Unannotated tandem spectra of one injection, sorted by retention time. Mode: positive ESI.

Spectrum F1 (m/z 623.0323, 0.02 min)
(393.970 20),(413.976 13),(415.973 14),(455.987 16),(475.993 21),(477.989 33),(540.006 99),(541.010 12),(558.017 33),(623.032 100)

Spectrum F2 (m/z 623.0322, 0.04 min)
(393.970 20),(413.975 11),(415.971 13),(455.987 18),(475.993 19),(477.988 38),(540.005 97),(541.009 10),(558.016 30),(623.032 100)

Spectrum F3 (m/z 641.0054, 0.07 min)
(132.985 7),(350.935 7),(484.975 7),(564.168 7),(582.003 7),(602.020 100),(622.021 8),(641.009 23)

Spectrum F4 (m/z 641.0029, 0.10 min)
(455.988 7),(494.904 5),(518.002 6),(602.021 100),(603.013 8),(641.001 16)

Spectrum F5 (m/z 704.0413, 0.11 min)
(540.015 7),(582.005 8),(602.017 26),(603.025 6),(644.016 100),(645.016 23),(646.029 5),(657.983 5)

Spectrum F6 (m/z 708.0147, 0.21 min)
(332.966 11),(540.005 19),(582.018 25),(602.021 100),(622.029 11),(669.997 14),(688.013 24),(690.003 38),(706.010 12),(708.017 40)

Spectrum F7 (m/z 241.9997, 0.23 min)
(153.012 16),(162.997 86),(163.994 24),(182.960 16),(190.990 82),(191.990 15),(192.986 36),(218.983 100),(219.985 62),(220.982 31)

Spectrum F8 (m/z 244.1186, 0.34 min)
(127.074 12),(139.073 78),(140.075 8),(151.072 13),(155.041 5),(190.957 7),(195.027 6),(198.112 51),(200.118 7),(244.118 100)

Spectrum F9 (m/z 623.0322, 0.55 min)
(393.971 23),(413.977 13),(415.973 14),(455.987 19),(475.994 23),(477.989 40),(540.005 100),(541.007 12),(558.018 31),(623.031 96)

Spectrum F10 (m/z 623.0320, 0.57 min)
(393.970 20),(413.977 17),(415.972 15),(455.987 20),(475.994 20),(477.990 39),(540.007 100),(541.007 11),(558.017 35),(623.032 99)

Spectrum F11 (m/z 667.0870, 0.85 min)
(319.997 4),(331.939 4),(415.970 5),(466.486 5),(540.004 18),(602.020 12),(622.030 100),(623.028 10)

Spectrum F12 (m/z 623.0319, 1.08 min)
(393.972 18),(413.976 12),(415.972 13),(455.988 14),(475.994 21),(477.989 33),(540.006 93),(541.011 10),(558.016 28),(623.031 100)

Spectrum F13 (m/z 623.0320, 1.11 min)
(393.970 18),(413.977 12),(415.972 12),(455.988 17),(475.994 17),(477.989 33),(540.006 87),(541.009 9),(558.016 30),(623.032 100)

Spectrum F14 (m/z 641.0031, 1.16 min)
(188.009 7),(274.943 8),(294.111 8),(518.012 8),(540.003 18),(582.006 8),(602.027 100),(603.030 25),(641.011 9)

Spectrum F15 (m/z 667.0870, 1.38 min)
(135.117 6),(154.999 6),(168.002 5),(338.060 6),(349.915 5),(364.851 5),(540.003 10),(602.025 7),(622.032 100),(623.024 17)

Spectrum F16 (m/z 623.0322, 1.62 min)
(393.970 19),(413.976 10),(415.971 12),(455.986 16),(475.994 19),(477.989 34),(540.007 95),(541.010 12),(558.016 31),(623.031 100)

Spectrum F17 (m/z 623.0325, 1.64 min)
(393.972 20),(413.975 14),(415.973 12),(455.988 17),(475.994 21),(477.989 36),(540.006 92),(541.007 10),(558.016 27),(623.032 100)

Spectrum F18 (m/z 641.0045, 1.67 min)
(540.006 15),(602.023 100),(603.024 20),(633.029 9),(641.001 18)

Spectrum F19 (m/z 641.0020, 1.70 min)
(127.994 21),(294.964 18),(317.997 24),(602.022 100),(603.045 29)

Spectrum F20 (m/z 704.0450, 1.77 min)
(582.017 7),(602.017 14),(644.012 100),(645.032 6),(686.004 9)

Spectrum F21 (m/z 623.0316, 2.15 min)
(393.970 20),(413.978 13),(415.972 12),(455.988 16),(475.993 20),(477.989 33),(540.006 93),(541.008 10),(558.017 30),(623.032 100)

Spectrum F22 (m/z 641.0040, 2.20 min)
(413.974 7),(423.126 6),(453.815 7),(540.010 7),(602.020 100),(603.026 18),(622.022 10)

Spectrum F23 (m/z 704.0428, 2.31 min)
(134.997 5),(158.124 5),(356.020 6),(380.792 7),(395.236 5),(582.031 7),(602.035 20),(622.029 7),(644.015 100),(645.015 9)

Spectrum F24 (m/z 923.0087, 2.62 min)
(279.092 2),(301.072 100),(302.076 13),(303.072 9),(304.075 2),(644.005 2),(923.007 23)

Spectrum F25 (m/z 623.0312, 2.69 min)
(331.955 10),(393.970 18),(413.978 13),(415.973 12),(455.988 19),(475.993 20),(477.990 36),(540.006 93),(558.017 32),(623.032 100)

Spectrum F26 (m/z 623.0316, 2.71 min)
(393.971 23),(413.976 12),(415.973 14),(455.986 23),(475.993 23),(477.989 37),(540.006 100),(541.009 12),(558.016 37),(623.032 98)

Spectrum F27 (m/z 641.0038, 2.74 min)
(301.102 8),(357.125 12),(396.096 8),(540.019 7),(575.628 9),(582.011 13),(583.038 9),(602.026 100),(603.019 17),(641.008 14)

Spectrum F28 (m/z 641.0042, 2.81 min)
(180.145 9),(220.011 10),(245.115 10),(406.098 9),(518.019 9),(540.014 11),(582.013 15),(602.020 100),(603.035 26),(640.995 19)

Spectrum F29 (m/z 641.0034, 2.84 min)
(104.107 15),(272.058 14),(445.095 16),(449.236 13),(540.022 17),(602.024 100),(603.028 35),(637.968 13),(641.001 16)

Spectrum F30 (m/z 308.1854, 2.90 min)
(159.078 7),(192.144 9),(201.125 7),(204.115 7),(219.140 11),(244.135 13),(262.180 7),(264.162 9),(265.151 7),(308.188 100)

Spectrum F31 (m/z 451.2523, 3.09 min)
(175.126 6),(224.009 4),(331.163 6),(333.146 5),(337.203 5),(372.182 40),(373.184 6),(388.233 5),(416.316 4),(451.249 100)

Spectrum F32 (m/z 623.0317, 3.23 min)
(393.971 17),(413.976 11),(415.972 12),(455.987 16),(475.993 20),(477.990 33),(540.005 91),(541.008 9),(558.017 30),(623.031 100)

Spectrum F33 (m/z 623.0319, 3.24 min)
(393.970 23),(413.977 15),(415.971 13),(455.986 20),(475.994 23),(477.989 39),(540.005 93),(541.009 12),(558.017 33),(623.032 100)

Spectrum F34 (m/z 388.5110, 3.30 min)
(130.086 100),(131.097 40),(138.023 45),(214.054 57),(235.132 71),(242.177 40),(246.135 46),(256.065 71),(347.165 47),(358.186 46)

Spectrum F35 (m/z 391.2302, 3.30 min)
(143.077 7),(145.058 7),(149.024 12),(169.122 9),(181.117 10),(207.098 7),(235.129 18),(256.066 9),(372.154 7),(391.229 100)

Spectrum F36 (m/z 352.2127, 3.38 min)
(139.078 8),(222.944 7),(231.137 6),(233.073 11),(235.132 10),(265.149 11),(322.198 10),(334.206 8),(335.167 7),(352.213 100)

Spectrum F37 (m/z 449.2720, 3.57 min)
(134.024 3),(157.092 4),(196.169 3),(211.105 3),(217.127 4),(355.207 3),(390.235 3),(406.229 3),(408.694 4),(449.271 100)

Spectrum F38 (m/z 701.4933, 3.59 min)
(114.067 2),(147.062 2),(375.018 2),(391.160 2),(477.252 2),(602.027 4),(644.004 18),(701.495 100)

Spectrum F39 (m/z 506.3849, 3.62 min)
(149.094 5),(192.069 7),(243.135 5),(267.102 5),(503.345 4),(506.382 100)

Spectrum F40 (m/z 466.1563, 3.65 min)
(145.106 6),(167.027 6),(188.093 5),(295.113 5),(338.160 5),(386.199 100),(387.201 37),(388.189 5),(430.329 6),(463.245 17)

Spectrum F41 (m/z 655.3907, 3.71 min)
(95.010 4),(289.141 4),(326.203 4),(401.193 4),(655.386 100)

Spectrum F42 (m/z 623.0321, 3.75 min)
(393.971 21),(413.977 15),(415.975 13),(455.988 20),(475.994 24),(477.990 38),(540.006 100),(541.009 13),(558.017 33),(623.032 98)

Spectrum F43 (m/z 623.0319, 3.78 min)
(393.971 21),(413.978 15),(415.973 14),(455.988 19),(475.993 22),(477.989 41),(540.006 100),(541.007 13),(558.016 33),(623.031 97)

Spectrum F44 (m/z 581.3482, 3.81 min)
(149.100 4),(165.064 3),(259.145 4),(287.049 3),(319.240 4),(358.279 3),(428.158 4),(478.230 3),(551.282 4),(581.350 100)

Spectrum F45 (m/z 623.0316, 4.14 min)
(393.970 18),(413.975 11),(415.973 11),(455.988 15),(475.994 17),(477.988 32),(540.005 87),(541.008 11),(558.016 29),(623.031 100)

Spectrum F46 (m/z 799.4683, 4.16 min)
(399.325 10),(400.328 3),(417.336 100),(418.339 30),(419.342 5),(435.347 3),(497.292 13),(498.296 4)

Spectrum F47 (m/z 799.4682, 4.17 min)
(399.325 10),(400.330 3),(417.336 100),(418.339 30),(419.343 5),(435.346 3),(497.293 13),(498.296 4)

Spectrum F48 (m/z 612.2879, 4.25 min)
(491.296 4),(535.235 3),(553.249 10),(571.261 58),(572.262 17),(573.263 4),(589.272 100),(590.274 33),(591.268 9),(612.285 5)

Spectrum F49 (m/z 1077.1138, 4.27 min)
(417.337 63),(418.341 13),(433.331 9),(470.383 31),(475.339 40),(476.338 12),(497.293 100),(498.295 12),(550.343 13),(555.295 19)

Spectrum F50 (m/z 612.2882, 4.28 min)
(517.227 5),(553.246 7),(571.261 74),(572.262 21),(573.258 6),(589.273 100),(590.276 26),(591.270 13),(594.276 4),(612.287 26)

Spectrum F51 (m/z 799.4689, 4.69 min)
(399.324 20),(400.331 7),(417.337 100),(418.341 25),(470.284 15),(471.287 8),(479.280 6),(497.290 32),(577.269 14),(589.275 6)

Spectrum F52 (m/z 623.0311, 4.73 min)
(393.970 21),(413.978 11),(415.971 12),(455.987 15),(475.993 19),(477.988 35),(540.006 92),(541.008 12),(558.017 27),(623.031 100)

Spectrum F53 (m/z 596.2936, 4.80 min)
(353.262 2),(357.208 3),(473.280 2),(526.285 3),(542.265 2),(560.263 2),(578.275 13),(579.284 7),(580.297 2),(596.291 100)

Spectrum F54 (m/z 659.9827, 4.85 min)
(149.024 4),(193.049 39),(193.128 2),(194.051 2),(237.076 100),(238.080 9),(425.081 2),(602.030 2)

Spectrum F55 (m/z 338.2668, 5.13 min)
(108.091 5),(111.083 5),(117.073 5),(159.125 5),(161.093 8),(175.113 6),(211.146 6),(230.131 5),(336.258 14),(338.267 100)

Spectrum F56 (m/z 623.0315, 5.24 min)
(393.971 16),(413.976 10),(415.973 11),(455.988 17),(475.993 18),(477.990 34),(540.005 89),(541.008 10),(558.015 30),(623.031 100)

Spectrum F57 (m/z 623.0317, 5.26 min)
(331.953 12),(393.970 22),(413.976 14),(455.987 19),(475.993 21),(477.988 36),(540.005 98),(541.008 12),(558.015 34),(623.031 100)

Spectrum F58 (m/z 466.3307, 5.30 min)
(109.064 4),(109.100 4),(128.057 4),(184.075 24),(185.115 4),(194.028 4),(196.135 5),(307.172 10),(389.246 100),(390.254 21)

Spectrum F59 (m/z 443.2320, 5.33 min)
(119.089 6),(147.114 4),(163.110 6),(254.200 6),(321.247 5),(339.266 8),(377.132 13),(415.203 83),(416.200 20),(443.233 100)

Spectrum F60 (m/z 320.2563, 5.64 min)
(150.095 10),(159.107 8),(198.136 8),(199.170 8),(216.142 9),(249.082 7),(255.210 7),(272.203 11),(318.214 19),(320.256 100)

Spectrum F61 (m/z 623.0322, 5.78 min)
(331.952 11),(393.971 22),(413.978 14),(455.989 18),(475.994 21),(477.990 35),(540.006 93),(541.008 11),(558.016 27),(623.031 100)

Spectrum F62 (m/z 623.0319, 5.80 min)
(393.970 18),(413.975 13),(415.974 12),(455.988 19),(475.995 20),(477.989 38),(540.006 100),(541.008 12),(558.017 33),(623.032 97)

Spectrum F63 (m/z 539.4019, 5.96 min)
(145.071 30),(174.103 7),(184.073 8),(294.279 100),(295.284 18),(320.253 8),(323.310 9),(349.279 7),(378.311 9),(407.341 16)

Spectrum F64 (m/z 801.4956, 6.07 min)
(133.085 1),(184.075 1),(233.191 1),(277.215 1),(278.219 1),(797.539 1),(801.495 100)

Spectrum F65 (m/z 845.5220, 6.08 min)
(133.974 2),(148.087 2),(151.060 1),(184.072 3),(233.182 1),(277.218 3),(278.224 3),(530.350 2),(713.451 2),(845.523 100)

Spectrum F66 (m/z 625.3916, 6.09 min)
(393.968 2),(455.987 2),(475.994 2),(477.988 3),(540.005 8),(541.010 2),(558.015 3),(622.029 51),(623.033 17),(625.392 100)

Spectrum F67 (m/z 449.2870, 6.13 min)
(95.085 7),(121.072 6),(157.131 10),(233.111 8),(233.151 6),(257.218 7),(259.087 6),(278.139 6),(283.066 6),(449.289 100)

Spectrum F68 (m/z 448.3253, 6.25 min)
(138.028 26),(167.054 100),(333.284 6),(334.287 6),(383.159 6),(388.292 37),(389.294 8),(419.176 16),(437.185 18),(448.326 72)

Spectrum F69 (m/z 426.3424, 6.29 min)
(109.106 7),(133.102 8),(149.134 10),(159.120 6),(187.114 10),(265.248 7),(294.278 18),(320.261 11),(324.326 100),(325.326 13)

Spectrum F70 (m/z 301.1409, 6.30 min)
(95.089 5),(135.117 5),(149.050 3),(215.018 3),(217.040 3),(245.080 8),(255.214 8),(271.085 14),(289.097 4),(301.139 100)

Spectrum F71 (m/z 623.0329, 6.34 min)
(393.969 17),(413.978 14),(415.973 13),(455.986 16),(475.994 22),(477.988 32),(540.006 91),(541.010 12),(558.017 29),(623.031 100)

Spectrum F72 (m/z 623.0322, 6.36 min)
(393.971 25),(413.976 14),(415.973 13),(455.988 20),(475.992 22),(477.990 40),(540.006 100),(541.010 11),(558.016 35),(623.030 100)

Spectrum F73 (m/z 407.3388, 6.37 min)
(184.072 21),(294.280 20),(306.278 20),(320.258 100),(321.262 16),(321.283 16),(332.255 15),(349.284 42),(378.312 17),(407.336 22)

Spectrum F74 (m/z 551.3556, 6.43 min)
(104.108 6),(125.000 3),(184.073 65),(185.077 3),(186.079 1),(199.091 1),(258.109 2),(425.215 1),(465.249 1),(551.354 100)

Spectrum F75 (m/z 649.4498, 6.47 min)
(134.092 2),(184.075 12),(257.154 2),(351.015 1),(353.262 2),(363.180 3),(412.230 2),(647.330 3),(647.405 2),(649.448 100)

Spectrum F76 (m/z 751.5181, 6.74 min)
(151.080 2),(184.076 11),(303.239 3),(385.172 4),(387.227 2),(433.227 3),(443.288 3),(622.038 2),(691.358 3),(751.516 100)

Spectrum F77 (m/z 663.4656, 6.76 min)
(107.087 2),(109.102 1),(177.015 1),(184.071 5),(185.072 1),(329.246 1),(333.239 2),(355.224 3),(622.025 1),(663.467 100)

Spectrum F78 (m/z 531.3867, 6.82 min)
(125.006 3),(177.125 3),(184.071 2),(311.261 3),(319.116 4),(334.198 2),(344.878 2),(375.176 5),(529.379 4),(531.387 100)

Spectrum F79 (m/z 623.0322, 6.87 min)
(393.970 20),(413.977 12),(415.973 13),(455.988 18),(475.994 19),(477.989 32),(540.006 94),(541.007 11),(558.018 30),(623.032 100)

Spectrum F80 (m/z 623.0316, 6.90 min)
(331.954 12),(393.971 18),(413.977 14),(415.973 14),(455.987 18),(475.994 21),(477.990 39),(540.007 100),(558.016 34),(623.032 97)

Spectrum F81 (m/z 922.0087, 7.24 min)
(184.074 7),(304.265 4),(338.205 6),(372.179 13),(373.173 8),(374.172 5),(644.002 4),(652.591 4),(789.994 4),(922.011 100)

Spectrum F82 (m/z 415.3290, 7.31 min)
(100.039 4),(105.036 4),(111.115 4),(133.110 3),(184.075 13),(334.228 4),(357.176 4),(413.279 4),(415.331 100)

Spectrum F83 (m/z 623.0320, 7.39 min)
(393.970 21),(413.978 13),(415.974 13),(455.988 16),(475.995 20),(477.990 29),(540.006 93),(541.006 10),(558.016 28),(623.033 100)

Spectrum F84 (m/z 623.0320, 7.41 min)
(331.953 13),(393.971 23),(413.977 14),(415.972 15),(455.986 17),(475.995 20),(477.989 37),(540.006 100),(558.016 30),(623.032 99)

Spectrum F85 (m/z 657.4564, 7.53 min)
(268.142 3),(269.153 3),(318.275 3),(321.239 3),(355.192 5),(357.231 4),(362.302 15),(363.309 3),(655.483 6),(657.452 100)

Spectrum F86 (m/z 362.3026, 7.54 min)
(105.032 8),(123.119 7),(148.032 5),(149.023 63),(150.027 6),(194.198 5),(287.273 5),(362.303 100)

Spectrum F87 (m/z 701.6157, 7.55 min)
(151.069 6),(184.073 81),(185.078 7),(200.148 7),(362.301 100),(363.304 27),(407.268 7),(576.398 6),(644.001 7),(699.430 12)

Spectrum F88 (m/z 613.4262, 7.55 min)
(135.122 5),(177.172 4),(218.138 5),(264.263 5),(315.194 5),(389.261 7),(610.348 18),(611.346 9),(611.405 4),(613.426 100)

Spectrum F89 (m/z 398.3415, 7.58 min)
(98.988 8),(133.971 9),(140.080 7),(184.073 100),(185.077 7),(201.159 7),(264.269 34),(265.273 7),(296.295 7),(396.148 5)

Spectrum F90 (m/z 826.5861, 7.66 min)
(184.072 58),(294.279 90),(295.283 20),(399.322 31),(411.326 17),(415.324 29),(417.337 100),(418.346 24),(429.333 49),(475.339 18)

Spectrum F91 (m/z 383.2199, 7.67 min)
(97.102 12),(123.114 9),(157.141 9),(184.072 13),(184.171 14),(287.129 15),(308.298 25),(309.295 23),(345.280 12),(383.218 100)

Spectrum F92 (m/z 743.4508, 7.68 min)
(184.073 19),(287.126 4),(371.256 26),(372.259 6),(383.221 100),(384.222 28),(385.234 11),(395.224 7),(396.222 5),(424.248 3)

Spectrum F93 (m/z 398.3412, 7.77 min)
(133.972 6),(167.035 6),(184.073 100),(185.134 8),(187.150 5),(262.256 6),(264.267 46),(265.270 12),(268.931 5),(354.318 5)

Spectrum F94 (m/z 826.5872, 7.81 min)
(184.072 11),(294.279 70),(295.281 17),(296.293 21),(399.325 30),(415.322 31),(417.337 100),(418.340 25),(429.337 46),(430.339 11)

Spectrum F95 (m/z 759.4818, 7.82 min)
(184.074 26),(285.109 2),(287.125 4),(385.235 75),(386.240 16),(387.239 5),(397.235 100),(398.239 21),(399.244 4)

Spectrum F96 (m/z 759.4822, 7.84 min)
(184.074 16),(287.128 4),(385.235 75),(386.240 17),(397.235 100),(398.239 23),(399.246 5)

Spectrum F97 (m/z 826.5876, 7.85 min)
(184.074 22),(294.280 87),(295.284 14),(296.295 15),(399.322 32),(415.322 45),(417.337 100),(418.339 27),(429.340 47),(430.341 17)

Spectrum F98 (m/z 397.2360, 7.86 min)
(125.002 10),(145.104 10),(184.075 46),(185.077 11),(189.016 10),(264.270 30),(285.108 11),(287.128 16),(299.125 9),(397.235 100)

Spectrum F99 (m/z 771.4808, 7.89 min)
(184.073 10),(301.141 2),(397.235 100),(398.239 24),(399.249 12),(400.253 3)

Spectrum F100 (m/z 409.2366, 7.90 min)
(109.064 3),(125.000 14),(179.182 3),(184.074 100),(185.076 11),(264.271 54),(265.273 13),(266.281 4),(299.129 3),(409.242 10)

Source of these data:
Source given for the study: Chordata
MS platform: maXis
Extract: methanol (100%)
Health: no disease reported
Animal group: fish
Material: feces (bile acid extract)
Method: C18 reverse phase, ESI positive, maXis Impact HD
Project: TEST Bile Acids
Keywords: Bile Acids
Repository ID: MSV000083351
